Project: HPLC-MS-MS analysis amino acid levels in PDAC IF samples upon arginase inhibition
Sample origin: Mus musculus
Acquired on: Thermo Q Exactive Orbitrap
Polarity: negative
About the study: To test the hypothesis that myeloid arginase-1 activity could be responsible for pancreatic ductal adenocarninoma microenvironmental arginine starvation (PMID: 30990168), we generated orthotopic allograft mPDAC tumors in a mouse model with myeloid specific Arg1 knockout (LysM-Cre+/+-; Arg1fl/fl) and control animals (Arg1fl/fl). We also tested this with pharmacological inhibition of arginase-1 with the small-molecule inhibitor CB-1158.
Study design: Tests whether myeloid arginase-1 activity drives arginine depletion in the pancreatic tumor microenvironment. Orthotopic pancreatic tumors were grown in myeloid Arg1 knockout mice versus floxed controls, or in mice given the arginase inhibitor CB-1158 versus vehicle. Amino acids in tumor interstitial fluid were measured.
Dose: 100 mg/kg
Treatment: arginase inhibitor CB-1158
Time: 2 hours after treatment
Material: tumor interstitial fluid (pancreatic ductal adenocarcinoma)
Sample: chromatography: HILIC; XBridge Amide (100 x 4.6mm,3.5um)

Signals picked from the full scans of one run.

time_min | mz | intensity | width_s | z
7.98 | 173.082 | 4.6e5 | 10 | -
7.98 | 128.072 | 4.2e5 | 13 | -
7.98 | 271.104 | 2.7e5 | 10 | -
7.98 | 88.995 | 2.4e5 | 10 | -
7.98 | 317.109 | 2.3e5 | 9 | -
7.98 | 197.940 | 1.8e5 | 9 | -
7.98 | 181.966 | 1.7e5 | 10 | -
7.98 | 323.079 | 1.4e5 | 16 | -
7.98 | 124.057 | 1.2e5 | 7 | -
7.98 | 244.067 | 1.1e5 | 7 | -
7.98 | 119.073 | 9.7e4 | 16 | -
7.98 | 115.053 | 9.6e4 | 9 | -
7.98 | 433.975 | 7.6e4 | 16 | -
7.98 | 327.057 | 7.0e4 | 9 | -
7.98 | 183.963 | 6.2e4 | 12 | -
7.98 | 189.041 | 5.6e4 | 7 | -
7.98 | 218.046 | 5.6e4 | 7 | -
7.98 | 449.949 | 5.4e4 | 7 | -
8.00 | 119.067 | 3.3e5 | 12 | -
8.00 | 369.122 | 1.6e5 | 10 | -
8.00 | 285.083 | 1.5e5 | 13 | -
8.00 | 364.092 | 1.3e5 | 10 | -
8.00 | 203.083 | 1.2e5 | 14 | -
8.00 | 212.033 | 1.1e5 | 10 | -
8.00 | 175.061 | 1.1e5 | 21 | -
8.00 | 196.059 | 1.1e5 | 7 | -
8.00 | 202.073 | 9.6e4 | 9 | -
8.00 | 259.130 | 8.0e4 | 14 | -
8.00 | 122.074 | 7.1e4 | 9 | -
8.00 | 299.099 | 6.5e4 | 20 | -
8.00 | 189.077 | 6.1e4 | 19 | -
8.00 | 241.012 | 5.0e4 | 10 | -
8.00 | 122.090 | 4.9e4 | 7 | -
8.00 | 302.149 | 4.6e4 | 10 | -
8.03 | 92.035 | 2.4e5 | 20 | -
8.03 | 282.252 | 6.7e4 | 35 | -
8.03 | 95.025 | 5.7e4 | 37 | -
8.03 | 130.041 | 4.7e4 | 20 | -
8.03 | 280.236 | 4.7e4 | 29 | -
8.03 | 100.004 | 4.4e4 | 16 | -
8.05 | 159.030 | 7.7e5 | 10 | -
8.05 | 294.119 | 3.8e5 | 7 | -
8.05 | 89.002 | 3.8e5 | 32 | -
8.05 | 300.133 | 2.6e5 | 7 | -
8.05 | 214.949 | 1.3e5 | 16 | -
8.05 | 353.096 | 1.3e5 | 9 | -
8.05 | 241.093 | 1.2e5 | 13 | -
8.05 | 297.083 | 1.1e5 | 9 | -
8.05 | 329.109 | 7.5e4 | 9 | -
8.05 | 135.085 | 6.1e4 | 7 | -
8.05 | 185.082 | 5.7e4 | 37 | -
8.05 | 211.002 | 5.1e4 | 6 | -
8.05 | 267.072 | 5.1e4 | 20 | -
8.05 | 130.999 | 4.8e4 | 19 | -
8.05 | 261.060 | 4.2e4 | 13 | -
8.05 | 135.048 | 4.2e4 | 7 | -
8.07 | 321.081 | 2.5e5 | 13 | 1
8.07 | 238.994 | 1.6e5 | 22 | -
8.07 | 215.363 | 9.5e4 | 13 | -
8.07 | 255.072 | 7.5e4 | 11 | -
8.07 | 290.088 | 5.4e4 | 9 | -
8.07 | 179.028 | 4.8e4 | 9 | -
8.10 | 275.054 | 4.5e5 | 13 | -
8.10 | 359.120 | 3.4e5 | 10 | -
8.10 | 281.249 | 2.6e5 | 108 | -
8.10 | 224.023 | 2.5e5 | 9 | -
8.10 | 98.007 | 1.5e5 | 12 | -
8.10 | 217.019 | 1.3e5 | 15 | -
8.10 | 292.036 | 1.1e5 | 10 | -
8.10 | 217.021 | 1.1e5 | 13 | -
8.10 | 266.055 | 9.1e4 | 7 | -
8.10 | 214.701 | 8.0e4 | 13 | -
8.10 | 296.135 | 7.3e4 | 13 | -
8.10 | 313.010 | 6.4e4 | 12 | -
8.10 | 435.032 | 5.4e4 | 12 | -
8.10 | 203.093 | 4.4e4 | 16 | -
8.10 | 137.110 | 3.3e4 | 10 | -
8.12 | 408.145 | 2.7e5 | 10 | -
8.12 | 264.058 | 2.2e5 | 10 | -
8.12 | 169.008 | 1.7e5 | 12 | -
8.12 | 205.053 | 1.4e5 | 13 | -
8.12 | 283.103 | 1.4e5 | 11 | -
8.12 | 253.217 | 1.2e5 | 86 | -
8.12 | 282.120 | 1.0e5 | 6 | -
8.12 | 254.968 | 5.9e4 | 20 | -
8.12 | 214.380 | 4.9e4 | 6 | -
8.12 | 129.059 | 4.6e4 | 12 | -
8.12 | 197.022 | 4.5e4 | 14 | -
8.12 | 217.116 | 4.3e4 | 12 | -
8.12 | 217.143 | 3.4e4 | 9 | -
8.12 | 215.688 | 3.3e4 | 10 | -
8.14 | 102.056 | 6.8e5 | 13 | -
8.14 | 347.085 | 5.3e5 | 9 | -
8.14 | 335.050 | 4.5e5 | 9 | -
8.14 | 209.030 | 4.4e5 | 15 | -
8.14 | 337.055 | 4.4e5 | 15 | 1
8.14 | 125.024 | 4.1e5 | 13 | -
8.14 | 366.110 | 4.0e5 | 12 | -
8.14 | 168.019 | 3.3e5 | 9 | -
8.14 | 309.083 | 2.8e5 | 10 | 1
